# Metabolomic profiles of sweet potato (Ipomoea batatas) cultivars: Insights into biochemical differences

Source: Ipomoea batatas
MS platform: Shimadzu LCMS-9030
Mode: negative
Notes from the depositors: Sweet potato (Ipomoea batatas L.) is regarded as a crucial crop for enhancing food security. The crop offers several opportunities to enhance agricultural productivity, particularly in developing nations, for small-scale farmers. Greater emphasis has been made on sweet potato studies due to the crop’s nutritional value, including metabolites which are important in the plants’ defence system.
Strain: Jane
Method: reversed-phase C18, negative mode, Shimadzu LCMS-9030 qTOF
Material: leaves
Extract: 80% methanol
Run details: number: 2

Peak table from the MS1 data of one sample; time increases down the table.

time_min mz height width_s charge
1.43 353.555 2.1e3 9 -
1.43 354.540 1.1e3 13 -
1.44 767.121 1.1e3 15 -
1.44 315.108 1.1e3 12 -
1.44 421.071 2.7e3 20 1
1.44 723.179 1.5e3 12 -
1.44 353.969 9.8e2 3 -
1.44 353.045 9.3e2 2 -
1.45 356.098 2.7e3 17 -
1.45 658.158 1.2e3 8 -
1.45 353.401 9.4e2 5 -
1.45 454.016 9.2e2 15 -
1.45 746.143 1.8e3 15 -
1.45 375.199 9.5e2 4 -
1.45 353.696 9.0e2 9 -
1.46 707.349 2.0e3 2 -
1.46 353.389 1.7e3 3 -
1.46 353.922 1.4e3 12 -
1.46 354.054 1.1e3 10 -
1.46 353.664 1.1e3 3 -
1.46 732.166 9.6e2 4 -
1.46 192.023 1.0e3 14 -
1.46 345.119 9.1e2 14 -
1.47 135.045 1.5e3 17 -
1.47 353.789 1.6e3 8 -
1.48 351.073 1.8e3 19 -
1.48 729.324 1.4e3 1 -
1.48 715.170 1.4e3 12 -
1.48 203.082 1.1e3 10 -
1.48 354.032 9.7e2 13 -
1.48 353.416 1.6e3 9 -
1.48 354.011 9.9e2 2 -
1.48 354.484 1.2e3 15 -
1.48 352.079 1.0e3 6 -
1.49 761.102 2.8e3 15 -
1.49 353.814 1.3e3 6 -
1.49 752.150 1.2e3 17 -
1.49 353.968 1.1e3 1 -
1.49 747.142 9.7e2 14 -
1.49 353.597 2.0e3 4 -
1.49 353.723 1.7e3 4 -
1.49 354.458 1.4e3 7 -
1.49 710.192 1.3e3 10 -
1.50 760.096 3.3e3 15 -
1.50 353.663 1.1e3 3 -
1.50 353.485 2.0e3 10 -
1.50 353.458 1.7e3 6 -
1.50 705.168 1.3e3 12 -
1.50 354.513 1.1e3 15 -
1.51 354.411 1.6e3 12 -
1.51 354.389 1.4e3 16 3
1.51 355.205 1.3e3 16 -
1.51 762.105 9.8e2 14 -
1.51 353.363 2.2e3 9 -
1.51 353.329 1.9e3 6 -
1.51 354.345 1.5e3 10 -
1.51 353.678 1.3e3 4 -
1.51 353.443 1.1e3 9 -
1.52 179.035 2.4e3 15 -
1.52 354.366 1.5e3 16 -
1.52 355.231 9.2e2 6 -
1.52 354.326 1.7e3 15 3
1.52 354.690 9.3e2 14 -
1.52 353.389 2.0e3 4 -
1.53 452.006 2.2e3 21 -
1.53 354.746 9.2e2 7 -
1.53 707.349 1.8e3 3 -
1.53 545.115 1.6e3 11 -
1.53 354.433 1.3e3 14 -
1.53 354.788 1.0e3 10 1
1.53 453.013 3.3e3 19 -
1.53 353.401 1.2e3 3 -
1.54 751.148 2.7e3 17 -
1.54 365.019 3.4e3 13 1
1.54 437.041 2.0e3 22 -
1.54 498.010 8.9e2 9 -
1.55 354.302 1.6e3 17 -
1.55 353.367 9.7e2 2 -
1.58 353.511 1.1e3 1 -
1.58 353.663 1.7e3 1 -
1.59 353.517 1.2e3 3 -
1.59 443.058 2.3e3 12 -
1.59 178.995 1.5e3 3 -
1.59 375.186 1.1e3 4 -
1.60 691.152 2.2e3 6 1
1.60 353.622 9.4e2 4 -
1.60 353.478 1.0e3 2 -
1.62 442.984 9.0e2 13 -
1.63 177.019 1.0e3 10 -
1.63 315.072 9.1e2 10 -
1.64 353.199 2.3e3 6 -
1.66 337.057 9.2e2 9 -
1.66 375.031 2.2e3 9 -
1.66 299.077 1.1e3 7 -
1.67 379.081 9.9e2 8 -
1.68 447.115 2.5e3 9 -
1.69 404.085 9.2e2 4 -
1.69 400.052 1.0e3 8 -
1.70 374.037 1.3e3 8 -
1.70 342.092 2.7e3 11 -
1.71 383.062 2.3e3 7 1
1.71 461.131 2.7e3 12 -
1.76 219.051 2.9e3 13 -
1.79 238.072 1.3e3 9 -
1.80 503.141 1.4e3 9 -
1.90 311.077 1.0e3 10 -
1.90 379.081 9.8e2 6 -
1.92 406.086 9.0e2 2 -
1.92 229.156 1.1e3 6 -
1.96 189.077 9.1e2 10 -
1.98 361.084 1.6e3 14 -
1.99 271.098 9.2e2 10 -
1.99 379.081 8.8e2 5 -
2.01 495.052 1.1e3 15 -
2.01 343.103 2.8e3 16 -
2.02 336.068 8.8e2 10 -
2.02 334.070 2.1e3 9 -
2.02 344.100 2.1e3 11 -
2.03 534.134 2.0e3 19 -
2.04 719.164 1.3e3 12 -
2.04 417.036 1.1e3 15 -
2.05 359.180 1.0e3 2 -
2.05 339.130 1.3e3 10 -
2.07 359.194 1.1e3 4 -
2.07 179.035 1.8e3 18 -
2.08 407.064 3.3e3 21 -
2.08 395.054 2.3e3 15 -
2.08 406.087 1.7e3 10 -
2.09 457.049 1.5e3 14 -
2.10 315.087 1.0e3 17 -
2.11 353.207 1.4e3 2 -
2.12 443.057 1.1e3 14 -
2.12 377.066 1.3e3 13 -
2.12 397.052 8.8e2 14 -
2.15 713.173 8.9e2 7 -
2.16 729.168 1.2e3 10 -
2.17 353.199 1.6e3 2 -
2.18 340.076 1.1e3 12 -
2.19 409.074 1.2e3 31 -
2.19 377.067 1.1e3 1 -
2.19 190.928 9.8e2 7 -
2.21 452.006 1.1e3 6 -
2.22 135.045 1.2e3 11 -
2.23 403.161 2.0e3 16 -
2.24 421.075 1.8e3 16 -
2.24 376.073 9.2e2 15 -
2.24 727.195 1.6e3 14 1
2.26 411.047 1.1e3 12 -
2.27 355.094 1.8e3 13 -
2.29 427.042 1.3e3 12 -
2.29 707.184 1.3e3 21 -
2.29 438.071 1.1e3 17 -
2.30 371.091 1.1e3 20 -
2.31 137.024 1.1e3 5 -
2.32 459.052 9.7e2 14 -
2.32 285.044 1.2e3 12 -
2.33 391.065 1.4e3 13 -
2.33 439.083 9.3e2 1 -
2.36 633.150 9.6e2 9 -
2.39 367.066 9.2e2 16 -
2.40 327.073 1.2e3 15 -
2.43 299.077 2.2e3 12 -
2.44 313.093 1.6e3 13 -
2.46 153.019 2.7e3 12 -
2.48 332.059 1.6e3 11 -
2.48 445.136 1.3e3 19 -
2.48 342.089 2.7e3 11 -
2.49 705.168 8.9e2 13 -
2.49 175.061 3.5e3 9 -
2.50 343.098 1.1e3 10 -
2.51 135.045 8.8e2 1 -
2.57 112.985 1.2e3 24 -
2.63 399.094 2.8e3 20 -
2.65 190.928 8.8e2 16 -
2.68 417.104 2.2e3 12 -
2.68 461.071 1.1e3 13 -
2.69 440.093 1.2e3 12 -
2.71 395.099 1.3e3 16 -
2.77 174.956 1.2e3 22 -
2.81 126.905 2.3e3 91 -
2.81 343.102 2.1e3 14 -
2.81 485.106 1.8e3 15 -
2.82 353.146 1.1e3 7 -
2.83 486.104 9.8e2 5 -
2.84 539.109 1.3e3 16 -
2.85 342.091 3.2e3 8 -
2.86 506.086 1.6e3 13 -
2.86 135.014 1.3e3 1 -
2.87 409.076 2.8e3 6 -
2.87 440.113 1.0e3 10 -
2.87 278.960 9.8e2 5 -
2.89 323.957 1.4e3 4 -
2.89 247.022 2.6e3 5 -
2.89 353.201 2.4e3 3 -
2.89 136.048 1.8e3 12 -
2.89 134.037 1.4e3 8 -
2.89 479.976 1.1e3 3 -
2.90 443.058 1.7e3 5 -
2.91 577.094 1.1e3 5 -
2.92 540.119 1.0e3 6 -
2.92 411.047 2.4e3 11 -
2.93 437.043 1.5e3 11 -
2.93 542.124 1.6e3 6 -
2.93 353.950 9.6e2 1 -
2.93 751.149 2.0e3 13 1
2.93 717.166 1.9e3 12 -
2.94 541.117 2.5e3 10 -
2.94 587.046 1.7e3 11 -
2.94 191.128 1.1e3 2 -
2.94 534.134 9.0e2 9 -
2.95 473.040 1.9e3 18 -
2.95 179.128 1.9e3 10 -
2.95 353.366 1.2e3 2 -
2.95 353.566 9.2e2 3 -
2.96 707.930 1.1e3 2 -
2.96 709.307 1.0e3 2 -
2.96 707.747 1.6e3 1 -
2.96 708.018 1.3e3 1 -
2.96 708.572 1.0e3 2 -
2.97 553.114 1.4e3 2 -
2.97 391.045 1.1e3 5 -
2.97 354.031 8.9e2 2 -
2.97 353.006 2.2e3 3 -
2.97 707.957 1.5e3 2 -
2.97 708.957 1.5e3 5 -
2.97 353.402 1.3e3 2 -
2.97 708.531 1.1e3 1 -
2.98 553.120 1.4e3 7 -
2.98 747.142 9.1e2 19 -
2.98 696.188 1.9e3 11 -
2.98 708.605 1.4e3 1 -
2.98 730.319 1.4e3 3 -
2.98 178.993 1.2e3 2 -
2.98 353.622 1.6e3 2 -
2.98 707.645 1.5e3 3 3
2.98 353.696 1.1e3 3 -
2.99 707.972 1.7e3 3 -
2.99 707.443 1.5e3 2 -
2.99 709.451 9.8e2 4 -
2.99 135.015 1.5e3 2 -
2.99 707.486 1.4e3 3 -
2.99 709.533 1.2e3 3 2
2.99 729.361 1.1e3 2 -
2.99 708.486 1.7e3 3 -
2.99 353.814 1.2e3 3 -
2.99 708.675 1.0e3 2 -
3.00 707.916 2.2e3 2 -
3.00 707.950 1.8e3 1 2
3.00 353.968 1.3e3 3 -
3.00 709.335 1.7e3 5 -
3.00 707.529 1.4e3 4 2
3.01 708.122 2.1e3 1 3
3.01 353.004 2.8e3 3 -
3.01 707.765 1.9e3 2 -
3.01 708.064 1.8e3 1 -
3.01 707.461 1.5e3 1 -
3.01 707.856 1.9e3 2 -
3.02 353.416 1.4e3 7 -
3.02 708.331 3.0e3 2 -
3.02 708.110 2.6e3 4 -
3.02 708.408 2.4e3 2 -
3.02 709.322 1.7e3 4 -
3.02 707.678 9.8e2 3 -
3.02 708.461 3.0e3 2 -
3.02 354.011 1.0e3 3 -
3.03 708.397 2.1e3 2 -
3.03 707.453 1.6e3 2 -
3.03 353.769 1.3e3 2 -
3.04 708.584 2.2e3 2 -
3.04 707.577 1.3e3 2 -
3.04 353.597 2.4e3 7 -
3.04 353.663 1.8e3 6 -
3.04 707.648 1.4e3 1 -
3.04 353.443 1.2e3 7 -
3.04 191.150 1.0e3 3 -
3.04 391.045 9.6e2 5 -
3.04 730.291 1.0e3 4 -
3.05 391.051 1.1e3 2 -
3.05 707.803 1.8e3 1 -
3.05 707.705 1.1e3 3 1
3.05 353.814 1.2e3 4 -
3.06 353.622 1.3e3 2 -
3.06 709.912 9.3e2 3 -
3.06 708.062 9.2e2 4 -
3.06 707.866 2.1e3 3 -
3.06 191.139 1.9e3 4 -
3.07 707.514 1.1e3 2 2
3.07 354.054 1.4e3 9 -
3.07 708.678 1.3e3 4 -
3.08 708.468 2.5e3 1 -
3.08 708.080 1.7e3 2 -
3.08 707.819 1.5e3 2 -
3.08 730.320 1.6e3 3 -
3.09 355.278 9.7e2 4 -
3.09 707.707 2.8e3 2 -
3.09 709.587 1.8e3 2 1
3.09 708.933 1.2e3 2 -
3.09 557.093 9.7e2 18 -
3.10 707.075 1.3e3 3 -
3.10 354.011 1.4e3 4 -
3.10 353.663 1.3e3 2 -
3.10 708.515 1.3e3 3 -
3.10 352.077 1.2e3 18 -
3.10 352.976 1.2e3 2 -
3.11 709.561 1.7e3 1 -
3.11 709.834 9.3e2 3 -
3.11 707.982 2.9e3 2 -
3.11 707.904 2.7e3 2 -
3.11 353.723 2.6e3 6 -
3.11 353.898 1.3e3 18 -
3.11 709.907 1.1e3 3 1
3.11 453.061 9.5e2 9 -
3.12 354.840 1.0e3 23 -
3.12 709.122 1.7e3 5 -
3.12 353.966 1.2e3 5 -
3.12 707.844 2.5e3 10 -
3.12 354.232 2.3e3 24 -
3.12 709.336 2.2e3 5 -
3.13 465.076 1.2e3 25 -
3.13 709.774 1.1e3 7 2
3.13 734.143 1.0e3 17 -
3.13 354.513 1.8e3 17 -
3.14 709.531 2.0e3 2 -
3.14 389.065 1.6e3 27 -
3.14 353.526 2.0e3 9 -
3.14 354.789 1.2e3 14 -
3.15 708.866 2.8e3 12 -
3.15 732.173 1.9e3 22 -
3.15 710.131 1.8e3 5 -
3.15 353.663 1.4e3 2 -
3.15 354.634 1.0e3 22 -
3.15 710.602 9.4e2 3 -
3.15 708.946 3.5e3 2 -
3.15 353.622 2.5e3 5 -
3.15 709.662 1.7e3 4 -
3.15 707.491 1.6e3 4 -
3.15 708.707 1.4e3 6 -
3.15 193.060 1.3e3 16 -
3.15 710.685 1.1e3 6 -
3.15 708.583 2.1e3 8 -
3.15 353.788 1.9e3 19 -
3.15 708.520 1.9e3 8 -
3.15 707.647 1.8e3 9 -
3.15 708.644 1.7e3 7 -
3.15 353.989 1.7e3 15 -
3.15 707.414 1.4e3 12 -
3.15 715.171 1.3e3 22 -
3.15 355.180 1.2e3 21 2
3.15 921.678 1.0e3 9 -
3.16 353.679 1.9e3 17 -
3.16 744.631 1.5e3 20 1
3.16 707.581 1.5e3 9 -
3.16 711.195 3.0e3 14 -
3.16 353.390 2.7e3 13 -
3.16 353.331 2.7e3 20 -
3.16 353.832 2.3e3 2 -
3.16 354.389 1.9e3 21 -
3.16 708.617 1.8e3 3 -
3.16 354.867 9.5e2 22 -
3.16 729.323 3.4e3 2 -
3.16 707.611 1.9e3 8 3
3.16 710.089 1.7e3 10 -
3.16 354.255 1.6e3 22 -
3.16 354.813 1.0e3 22 -
3.17 354.326 2.0e3 18 3
3.17 707.688 1.3e3 8 3
3.17 353.458 2.4e3 20 -
3.17 708.834 2.4e3 11 -
3.17 721.163 1.7e3 16 -
3.17 354.720 1.3e3 21 -
3.17 354.690 1.3e3 20 3
3.17 191.150 1.3e3 10 -
3.17 354.540 1.2e3 14 -
3.17 708.737 1.2e3 9 -
3.17 355.230 1.2e3 21 -
3.17 385.078 9.8e2 18 -
3.18 709.025 3.0e3 4 3
3.18 708.803 2.6e3 8 2
3.18 707.745 2.2e3 10 -
3.18 353.923 2.1e3 15 -
3.18 710.139 1.7e3 2 -
3.18 353.429 1.6e3 17 -
3.18 354.011 1.6e3 8 -
3.18 922.182 1.4e3 8 -
3.18 709.995 1.2e3 10 -
3.18 708.393 3.4e3 7 -
3.18 708.768 2.7e3 8 -
3.18 707.993 2.7e3 6 -
3.18 707.452 2.1e3 6 3
3.18 707.822 1.4e3 4 -
3.18 556.592 1.1e3 18 -
3.18 351.072 3.0e3 23 -
3.18 708.048 2.9e3 6 2
3.18 707.528 2.3e3 6 -
3.18 707.430 1.8e3 6 -
3.18 354.410 1.8e3 20 3
3.19 708.992 3.4e3 11 3
3.19 707.875 2.7e3 4 -
3.19 353.765 2.2e3 8 -
3.19 709.452 1.8e3 10 -
